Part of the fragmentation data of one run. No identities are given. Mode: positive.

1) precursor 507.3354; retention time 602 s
# M/Z,Height
270.977,912
300.984,934
363.167,630
373.960,630
422.239,608
441.197,869
467.375,716
471.281,999
504.831,782

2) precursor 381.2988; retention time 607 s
# M/Z,Height
106.882,251
134.998,180
158.961,215
176.080,443
210.115,84
215.053,221
252.863,120
315.169,239
335.222,197
338.377,168
379.213,209
381.298,999

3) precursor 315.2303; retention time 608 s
# M/Z,Height
135.000,999
188.216,468
272.966,829
277.128,999
277.215,766
283.265,787
293.072,723
311.080,276
313.246,659

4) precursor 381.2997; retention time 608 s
# M/Z,Height
82.087,320
229.908,160
245.103,270
379.205,320
381.302,999

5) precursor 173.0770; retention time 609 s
# M/Z,Height
81.904,442
92.084,606
108.877,82
146.098,410
146.115,278
148.065,311
159.093,999
171.089,934
171.154,327

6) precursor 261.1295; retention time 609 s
# M/Z,Height
216.101,863
242.777,908
259.066,908
259.162,908
259.214,999

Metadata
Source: Homo sapiens
Acquired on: maXis
Material: skin swab
Clinical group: healthy
Method: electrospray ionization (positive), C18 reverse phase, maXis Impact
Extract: ethanol-water (1:1)
Project: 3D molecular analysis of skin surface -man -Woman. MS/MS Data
